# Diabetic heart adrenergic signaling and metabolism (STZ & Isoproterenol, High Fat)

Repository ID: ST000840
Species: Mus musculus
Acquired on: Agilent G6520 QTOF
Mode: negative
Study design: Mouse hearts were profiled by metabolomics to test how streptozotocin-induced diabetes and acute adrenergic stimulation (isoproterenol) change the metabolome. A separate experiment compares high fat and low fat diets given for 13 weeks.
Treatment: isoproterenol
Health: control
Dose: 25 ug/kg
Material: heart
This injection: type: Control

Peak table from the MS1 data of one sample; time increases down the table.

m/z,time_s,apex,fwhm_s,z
294.874,1485,8.5e2,22,-
332.846,1488,9.3e2,6,-
440.853,1489,1.2e3,150,-
281.233,1495,1.3e3,162,-
194.908,1497,1.8e3,17,-
330.900,1498,9.0e2,29,-
233.033,1500,9.0e2,8,-
380.886,1501,8.3e2,62,-
652.019,1502,1.9e3,12,1
441.997,1506,2.7e3,12,-
138.928,1506,1.0e3,8,-
332.841,1507,8.5e2,33,-
173.946,1508,2.4e3,272,-
366.868,1508,9.8e2,17,-
830.064,1509,1.2e3,12,-
293.877,1509,8.1e2,10,-
155.936,1510,1.3e3,19,-
116.953,1511,1.7e3,19,-
403.538,1512,3.8e3,12,2
366.870,1512,9.5e2,28,-
397.846,1513,1.1e3,80,-
283.249,1514,1.2e3,137,-
196.894,1520,1.5e3,15,-
174.944,1523,2.0e3,190,-
287.897,1523,1.3e3,48,-
194.894,1525,2.1e3,14,-
116.948,1526,1.3e3,11,-
318.869,1527,9.9e2,59,-
138.931,1530,1.0e3,49,-
330.897,1530,8.4e2,10,-
314.888,1533,1.3e3,56,-
983.958,1535,9.8e2,56,-
294.873,1535,9.3e2,59,-
505.966,1536,2.0e3,26,-
330.900,1537,9.4e2,6,-
257.910,1538,2.3e3,228,-
335.885,1538,1.5e3,243,-
198.942,1539,2.1e3,91,-
259.907,1539,1.7e3,280,-
311.891,1539,1.0e3,124,-
274.866,1546,1.4e3,33,-
122.959,1553,1.6e3,291,-
766.061,1554,2.4e3,15,1
366.871,1554,9.2e2,25,-
371.521,1556,3.5e3,11,-
194.907,1556,2.4e3,25,-
116.951,1556,1.8e3,39,-
397.843,1556,1.1e3,19,-
370.851,1557,9.2e2,44,-
505.963,1557,9.1e2,8,-
338.879,1558,1.4e3,112,-
350.842,1558,9.7e2,93,-
382.530,1559,1.3e3,29,2
318.872,1559,9.1e2,10,-
447.983,1562,1.9e3,11,-
138.930,1562,1.0e3,62,-
433.274,1564,9.1e2,29,-
174.048,1564,8.6e2,52,-
398.844,1564,8.5e2,51,-
330.900,1566,1.0e3,45,-
198.943,1567,2.2e3,37,-
366.868,1567,8.8e2,13,-
230.903,1567,8.0e2,82,-
293.876,1568,1.1e3,54,-
350.843,1568,9.1e2,28,-
260.905,1569,1.2e3,186,-
116.951,1571,1.4e3,24,-
474.817,1571,1.1e3,14,-
332.841,1571,8.3e2,75,-
312.890,1573,2.5e3,232,-
338.879,1573,1.4e3,21,-
274.867,1573,1.3e3,39,-
766.078,1573,1.1e3,16,-
136.927,1574,3.8e3,290,-
294.872,1577,8.6e2,16,-
318.867,1578,8.1e2,44,-
311.889,1580,9.9e2,11,-
194.898,1582,2.7e3,27,-
366.869,1582,1.0e3,30,-
198.942,1583,1.8e3,131,-
503.252,1585,8.7e2,9,-
364.871,1586,1.9e3,136,-
287.897,1587,1.4e3,56,-
592.300,1587,1.0e3,16,-
529.257,1587,8.5e2,10,-
515.260,1587,8.2e2,15,-
268.886,1588,8.9e2,17,-
214.901,1590,2.2e3,138,-
836.116,1590,1.7e3,12,-
503.258,1590,1.2e3,13,1
417.552,1590,1.1e3,12,-
663.328,1590,1.0e3,21,-
432.243,1591,1.4e3,37,-
682.322,1592,1.2e3,12,-
475.278,1592,9.8e2,28,-
687.328,1592,8.8e2,17,-
488.255,1592,8.6e2,21,-
675.333,1592,8.4e2,8,-
288.894,1593,4.1e3,144,-
174.047,1593,8.1e2,20,-
617.319,1594,1.4e3,30,-
691.337,1594,8.5e2,15,-
618.313,1594,8.3e2,8,-
645.326,1595,8.7e2,12,-
462.251,1595,8.6e2,21,-
753.350,1595,8.4e2,9,-
210.918,1596,2.9e3,66,-
503.252,1596,1.2e3,24,-
473.259,1596,1.1e3,33,-
294.978,1596,1.1e3,33,-
435.263,1596,1.0e3,9,-
783.378,1596,9.0e2,6,-
675.327,1596,8.8e2,16,-
434.276,1597,1.2e3,36,-
828.958,1597,1.1e3,70,-
116.948,1597,1.1e3,5,-
592.308,1597,9.1e2,10,-
643.332,1598,1.2e3,23,-
753.343,1598,1.1e3,25,1
755.364,1598,9.9e2,9,-
711.322,1598,9.7e2,24,-
434.268,1598,8.7e2,14,-
601.298,1599,1.4e3,10,-
326.015,1599,1.2e3,8,-
335.888,1599,1.2e3,11,-
283.247,1599,1.1e3,10,-
671.318,1599,1.1e3,12,-
697.326,1599,1.1e3,25,-
501.251,1599,9.4e2,17,-
408.259,1599,9.2e2,35,-
644.326,1599,8.2e2,14,-
793.359,1599,8.0e2,23,-
699.351,1600,1.8e3,16,-
607.354,1600,1.7e3,18,-
459.285,1600,1.2e3,17,-
701.347,1600,1.1e3,12,-
209.921,1600,8.7e2,55,-
416.249,1601,1.3e3,44,-
463.251,1601,9.9e2,25,-
448.255,1601,8.6e2,15,-
433.275,1602,3.7e3,42,-
407.260,1602,2.4e3,46,-
673.336,1602,1.4e3,33,-
591.306,1602,1.3e3,21,-
338.881,1602,9.2e2,19,-
791.353,1602,8.3e2,13,-
637.325,1602,8.3e2,13,-
476.306,1602,8.2e2,18,-
157.113,1603,2.4e3,11,-
487.261,1603,2.2e3,42,-
447.253,1603,1.7e3,33,-
449.268,1603,1.7e3,38,-
489.258,1603,1.4e3,35,-
309.086,1603,1.2e3,15,-
390.233,1603,1.1e3,44,-
116.953,1604,1.2e3,65,-
242.163,1604,1.0e3,16,-
539.234,1605,2.3e3,12,1
461.256,1605,2.0e3,48,1
581.341,1605,1.3e3,18,1
230.971,1605,9.5e2,21,-
94.031,1606,1.4e3,12,-
428.988,1607,9.6e2,11,-
679.187,1608,1.5e3,8,1
393.012,1608,1.1e3,13,1
446.998,1608,8.9e2,5,-
509.107,1608,8.9e2,6,-
330.900,1608,8.4e2,22,-
383.045,1608,8.0e2,9,-
563.093,1609,1.2e3,8,-
402.996,1609,9.5e2,5,-
176.034,1610,1.2e3,87,-
558.039,1611,1.4e3,37,-
463.257,1611,9.3e2,22,-
171.127,1612,2.7e3,12,-
280.968,1612,1.6e3,9,-
435.263,1612,9.0e2,5,-
589.249,1612,8.3e2,9,-
399.032,1613,2.3e3,11,1
459.281,1613,9.4e2,24,-
399.034,1614,2.2e3,18,1
174.047,1614,1.2e3,39,-
110.994,1614,8.8e2,21,-
611.288,1616,2.9e3,11,1
330.960,1616,1.9e3,10,-
394.956,1616,8.4e2,7,-
314.889,1617,8.8e2,47,-
563.233,1617,8.5e2,22,-
380.958,1618,3.6e3,7,-
983.974,1618,1.5e3,10,-
444.952,1618,1.4e3,10,-
473.265,1618,8.6e2,9,-
444.958,1619,1.5e3,9,-
885.516,1619,1.2e3,9,1
998.669,1619,8.7e2,11,-
637.303,1620,3.8e3,11,1
494.947,1620,2.0e3,7,-
430.952,1620,3.5e3,8,-
581.332,1620,9.0e2,7,-
381.187,1621,1.6e3,10,1
